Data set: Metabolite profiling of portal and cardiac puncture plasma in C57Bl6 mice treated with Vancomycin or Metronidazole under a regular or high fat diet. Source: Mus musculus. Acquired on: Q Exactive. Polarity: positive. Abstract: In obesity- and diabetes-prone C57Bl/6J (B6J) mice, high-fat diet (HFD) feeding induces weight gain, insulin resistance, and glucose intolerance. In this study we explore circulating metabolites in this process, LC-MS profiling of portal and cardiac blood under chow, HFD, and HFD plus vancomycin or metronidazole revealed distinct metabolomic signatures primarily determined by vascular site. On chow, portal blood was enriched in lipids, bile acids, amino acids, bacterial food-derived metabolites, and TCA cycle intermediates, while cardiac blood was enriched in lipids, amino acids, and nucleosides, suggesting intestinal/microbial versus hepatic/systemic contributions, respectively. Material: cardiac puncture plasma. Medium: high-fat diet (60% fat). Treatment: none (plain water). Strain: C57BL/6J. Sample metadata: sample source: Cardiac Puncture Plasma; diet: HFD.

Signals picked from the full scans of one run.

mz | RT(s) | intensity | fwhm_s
411.234 | 105 | 3.1e5 | 6
98.984 | 105 | 2.1e5 | 3
455.261 | 105 | 2.0e5 | 2
155.046 | 105 | 1.9e5 | 2
376.229 | 105 | 1.9e5 | 3
392.225 | 106 | 3.0e6 | 3
406.277 | 106 | 1.8e6 | 3
483.254 | 106 | 1.8e6 | 4
378.209 | 106 | 1.8e6 | 3
371.240 | 106 | 1.4e6 | 3
156.137 | 106 | 1.1e6 | 3
389.251 | 106 | 1.1e6 | 3
144.981 | 106 | 9.1e5 | 2
178.085 | 106 | 9.0e5 | 3
146.980 | 106 | 6.0e5 | 2
423.196 | 106 | 3.7e5 | 5
401.339 | 106 | 3.5e5 | 3
217.142 | 106 | 3.3e5 | 3
315.131 | 106 | 3.2e5 | 5
269.209 | 106 | 3.1e5 | 6
397.219 | 106 | 3.0e5 | 4
397.181 | 106 | 2.9e5 | 2
311.219 | 106 | 2.5e5 | 8
287.220 | 106 | 2.3e5 | 5
233.152 | 106 | 1.9e5 | 5
387.235 | 106 | 1.8e5 | 4
447.256 | 106 | 2.4e6 | 3
218.137 | 106 | 1.1e6 | 9
346.220 | 106 | 7.9e5 | 5
246.168 | 106 | 6.4e5 | 5
325.198 | 106 | 5.5e5 | 4
274.199 | 106 | 4.6e5 | 10
253.178 | 106 | 4.0e5 | 3
195.137 | 106 | 4.0e5 | 3
129.090 | 106 | 4.0e5 | 6
255.194 | 106 | 3.4e5 | 4
157.121 | 106 | 3.4e5 | 5
152.106 | 106 | 3.0e5 | 2
265.178 | 106 | 2.9e5 | 6
357.188 | 106 | 2.8e5 | 3
594.578 | 106 | 2.7e5 | 2
374.251 | 106 | 2.2e5 | 5
343.126 | 106 | 2.0e5 | 3
389.286 | 106 | 1.0e6 | 3
371.276 | 106 | 9.2e5 | 3
306.225 | 106 | 4.7e5 | 2
199.132 | 106 | 3.9e5 | 4
242.174 | 106 | 3.2e5 | 3
124.111 | 106 | 2.3e5 | 3
283.225 | 106 | 2.2e5 | 2
432.189 | 106 | 1.2e6 | 2
392.261 | 106 | 9.9e5 | 3
375.235 | 106 | 7.7e5 | 3
364.230 | 106 | 7.3e5 | 5
329.147 | 106 | 7.1e5 | 5
332.204 | 106 | 6.6e5 | 4
203.127 | 106 | 5.7e5 | 2
295.188 | 106 | 5.7e5 | 3
304.173 | 106 | 5.4e5 | 7
207.137 | 106 | 5.2e5 | 9
318.189 | 106 | 4.6e5 | 3
309.204 | 106 | 3.6e5 | 5
631.234 | 106 | 3.6e5 | 3
265.102 | 106 | 3.2e5 | 4
272.184 | 106 | 3.0e5 | 5
268.153 | 106 | 3.0e5 | 4
330.225 | 106 | 2.0e5 | 2
415.229 | 107 | 3.2e6 | 3
241.178 | 107 | 2.6e6 | 4
469.238 | 107 | 1.8e6 | 3
417.282 | 107 | 1.6e6 | 5
276.215 | 107 | 1.3e6 | 5
357.261 | 107 | 1.2e6 | 3
375.271 | 107 | 1.2e6 | 2
228.158 | 107 | 9.9e5 | 3
357.224 | 107 | 9.9e5 | 3
350.215 | 107 | 9.3e5 | 3
273.204 | 107 | 8.9e5 | 3
311.182 | 107 | 6.6e5 | 4
409.180 | 107 | 4.5e5 | 3
333.188 | 107 | 3.8e5 | 2
249.147 | 107 | 3.6e5 | 9
181.121 | 107 | 3.3e5 | 3
307.188 | 107 | 3.0e5 | 4
263.162 | 107 | 2.9e5 | 4
666.634 | 107 | 2.7e5 | 2
294.215 | 107 | 2.7e5 | 2
508.205 | 107 | 2.6e5 | 4
395.165 | 107 | 2.5e5 | 1
423.211 | 107 | 2.2e5 | 2
566.546 | 107 | 2.2e5 | 2
319.282 | 107 | 1.9e5 | 2
390.208 | 107 | 1.8e6 | 3
320.241 | 107 | 8.3e5 | 4
327.214 | 107 | 7.7e5 | 5
221.116 | 107 | 6.9e5 | 5
258.170 | 107 | 6.5e5 | 5
132.044 | 107 | 4.7e5 | 5
641.256 | 107 | 4.6e5 | 4
126.099 | 107 | 4.4e5 | 5
